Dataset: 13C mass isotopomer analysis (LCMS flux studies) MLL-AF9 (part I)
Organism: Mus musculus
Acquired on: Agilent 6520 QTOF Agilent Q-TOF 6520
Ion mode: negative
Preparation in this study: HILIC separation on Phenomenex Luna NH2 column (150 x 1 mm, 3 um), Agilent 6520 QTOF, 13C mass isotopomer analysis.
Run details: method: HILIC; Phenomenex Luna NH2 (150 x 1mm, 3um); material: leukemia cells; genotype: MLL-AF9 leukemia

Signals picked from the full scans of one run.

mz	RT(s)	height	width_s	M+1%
673.127	1677	2.3e3	22	-
698.501	1677	2.2e3	6	-
960.028	1677	1.4e3	15	-
750.525	1677	1.3e3	25	-
580.107	1678	4.1e3	8	-
437.267	1678	2.2e3	30	-
788.081	1679	2.1e3	26	-
945.516	1679	2.1e3	34	-
261.057	1679	2.0e3	26	-
846.489	1679	1.5e3	23	-
798.545	1679	1.5e3	18	-
725.451	1680	4.5e3	32	-
531.083	1680	1.8e3	24	-
674.127	1681	1.4e3	19	-
541.162	1682	4.6e3	22	46
751.460	1682	3.3e3	50	53
789.081	1682	2.8e3	22	49
463.280	1682	2.0e3	37	-
845.492	1682	1.4e3	30	-
459.018	1683	1.7e3	137	-
248.044	1683	1.2e3	34	-
446.229	1684	1.6e3	37	-
525.100	1685	2.9e3	19	36
529.079	1685	2.7e3	19	-
347.089	1685	1.4e3	15	-
795.187	1685	1.4e3	9	-
779.151	1686	2.1e3	28	29
792.169	1686	1.4e3	37	-
853.134	1686	1.4e3	45	-
797.150	1686	1.2e3	38	-
654.105	1688	1.5e3	27	-
720.174	1689	3.6e3	34	57
837.122	1689	1.5e3	22	-
867.567	1689	1.3e3	30	-
289.062	1690	2.2e3	29	-
331.099	1690	1.7e3	5	-
846.499	1690	1.2e3	13	-
171.137	1691	1.6e3	79	-
753.469	1692	1.4e3	13	-
581.074	1693	4.2e3	182	-
725.474	1693	3.2e3	9	-
721.184	1693	1.7e3	13	-
790.546	1693	1.4e3	40	-
288.068	1693	1.2e3	70	-
791.181	1694	3.2e3	32	-
677.498	1694	1.5e3	54	-
529.284	1695	1.4e3	30	-
845.590	1695	1.4e3	10	-
852.156	1695	1.3e3	18	73
833.287	1696	1.4e3	9	-
824.550	1697	2.4e3	51	65
540.147	1697	1.4e3	11	-
746.538	1698	3.4e3	47	50
594.153	1699	1.8e3	20	-
331.105	1699	1.7e3	14	-
780.488	1699	1.3e3	13	-
276.932	1699	1.2e3	12	-
764.529	1700	1.8e3	132	-
769.194	1701	1.8e3	21	-
543.102	1701	1.4e3	61	-
653.111	1702	1.7e3	7	-
666.190	1702	1.2e3	14	-
719.202	1703	2.5e3	6	-
741.526	1704	3.5e3	97	35
582.076	1704	1.9e3	159	-
273.155	1704	1.4e3	23	-
667.167	1704	1.3e3	18	-
392.290	1705	3.6e3	69	-
271.098	1705	2.4e3	54	-
853.270	1705	2.2e3	21	-
913.577	1706	2.0e3	73	61
766.535	1706	1.4e3	48	-
347.085	1706	1.3e3	14	-
726.474	1706	1.3e3	10	-
331.266	1706	1.3e3	47	-
819.291	1706	1.2e3	8	-
817.183	1707	1.3e3	29	-
778.553	1707	1.2e3	73	-
463.143	1708	4.1e3	25	45
800.549	1708	3.3e3	64	-
467.131	1708	1.8e3	17	-
931.489	1708	1.8e3	28	90
583.200	1708	1.5e3	15	-
739.181	1709	5.0e3	40	60
662.225	1709	3.3e3	19	-
271.153	1709	2.6e3	7	-
331.101	1709	1.7e3	16	-
793.180	1710	2.9e3	62	-
815.189	1710	1.4e3	25	-
752.501	1710	1.2e3	22	-
887.564	1712	3.1e3	75	-
852.174	1712	1.7e3	28	-
371.240	1713	1.7e3	44	-
171.135	1713	1.3e3	8	-
388.131	1714	1.9e3	259	-
653.122	1715	1.9e3	18	-
794.182	1715	1.9e3	58	-
774.532	1716	4.6e3	55	53
907.139	1716	4.5e3	38	77
326.036	1716	2.5e3	8	-
